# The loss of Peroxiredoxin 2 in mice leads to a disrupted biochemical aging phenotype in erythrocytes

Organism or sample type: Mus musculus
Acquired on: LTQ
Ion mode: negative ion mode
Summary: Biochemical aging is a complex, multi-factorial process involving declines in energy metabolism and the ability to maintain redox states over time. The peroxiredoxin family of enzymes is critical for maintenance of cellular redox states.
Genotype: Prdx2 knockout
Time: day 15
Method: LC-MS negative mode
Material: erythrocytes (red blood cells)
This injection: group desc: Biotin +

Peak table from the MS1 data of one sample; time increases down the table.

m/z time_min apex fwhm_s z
142.2 5.39 3.6e3 7 -
702.7 5.39 2.6e3 3 -
453.4 5.39 1.5e4 2 -
487.3 5.39 1.0e4 3 -
476.6 5.39 7.6e3 5 -
531.4 5.39 7.3e3 7 -
537.3 5.39 6.2e3 4 -
696.3 5.39 6.1e3 5 -
566.5 5.39 5.1e3 3 -
609.3 5.39 4.8e3 3 -
888.0 5.39 4.0e3 3 -
619.5 5.40 1.1e4 2 -
467.3 5.40 9.9e3 4 -
264.3 5.40 7.2e3 3 -
547.2 5.40 6.8e3 2 -
680.7 5.40 6.4e3 3 -
288.0 5.40 6.2e3 2 -
618.7 5.40 6.1e3 5 -
539.4 5.40 5.5e3 4 -
573.0 5.40 5.5e3 4 -
630.5 5.40 4.0e3 3 -
780.5 5.40 3.1e3 5 -
636.1 5.40 1.3e4 3 -
387.0 5.40 1.3e4 2 -
496.3 5.40 1.2e4 2 -
451.4 5.40 1.2e4 3 1
693.3 5.40 7.9e3 3 -
503.3 5.40 7.2e3 13 -
647.6 5.40 6.7e3 4 -
596.8 5.40 5.7e3 5 -
598.3 5.40 5.0e3 2 -
878.4 5.40 4.3e3 4 -
554.5 5.41 1.1e4 11 -
654.5 5.41 1.0e4 2 -
465.8 5.41 8.2e3 7 -
458.2 5.41 8.0e3 5 -
861.1 5.41 7.2e3 3 -
260.1 5.41 6.3e3 4 -
377.2 5.41 6.1e3 3 -
724.8 5.41 4.8e3 3 -
392.4 5.42 1.3e4 3 -
644.8 5.42 1.0e4 4 -
521.4 5.42 9.8e3 2 -
464.7 5.42 9.5e3 3 -
415.4 5.42 9.4e3 9 -
384.4 5.42 9.3e3 3 -
408.5 5.42 9.1e3 1 -
515.5 5.42 7.5e3 4 -
235.2 5.42 7.4e3 4 -
509.3 5.42 6.9e3 2 -
652.5 5.42 6.8e3 4 -
688.5 5.42 5.2e3 3 -
641.3 5.42 4.5e3 5 -
658.2 5.42 3.7e3 3 -
662.8 5.42 1.2e4 6 -
499.4 5.42 1.2e4 3 -
638.1 5.42 1.1e4 3 -
722.3 5.42 1.0e4 4 -
664.3 5.42 8.4e3 3 -
692.3 5.42 7.0e3 4 -
678.7 5.42 6.3e3 5 -
773.4 5.42 6.1e3 4 -
778.3 5.42 5.8e3 6 -
733.8 5.42 5.5e3 1 -
582.9 5.43 1.3e4 3 -
189.3 5.43 1.2e4 11 -
357.3 5.43 1.2e4 5 -
505.9 5.43 1.0e4 5 -
582.0 5.43 9.9e3 1 -
673.4 5.43 9.0e3 4 -
694.8 5.43 9.0e3 4 -
433.2 5.43 8.1e3 5 -
274.4 5.43 8.0e3 7 -
194.2 5.43 7.9e3 3 -
763.5 5.43 7.4e3 3 -
226.2 5.43 6.7e3 4 -
494.3 5.43 6.0e3 9 -
435.0 5.43 5.3e3 3 -
529.6 5.43 5.2e3 3 -
765.7 5.43 2.9e3 4 -
383.1 5.43 1.4e4 2 -
393.2 5.43 1.3e4 4 -
342.4 5.43 1.2e4 1 -
694.4 5.43 1.1e4 7 -
811.5 5.43 1.1e4 8 -
361.2 5.43 9.2e3 3 -
721.8 5.43 8.6e3 3 -
581.2 5.43 8.1e3 4 -
501.3 5.43 6.0e3 3 -
860.5 5.43 5.5e3 2 -
218.1 5.43 4.7e3 5 -
568.4 5.43 4.4e3 3 -
337.4 5.44 1.3e4 5 -
364.5 5.44 1.1e4 4 -
795.6 5.44 6.9e3 6 -
556.4 5.44 6.5e3 3 -
549.4 5.44 5.9e3 2 -
524.7 5.44 3.7e3 3 -
627.6 5.44 3.7e3 3 -
400.2 5.45 1.4e4 3 -
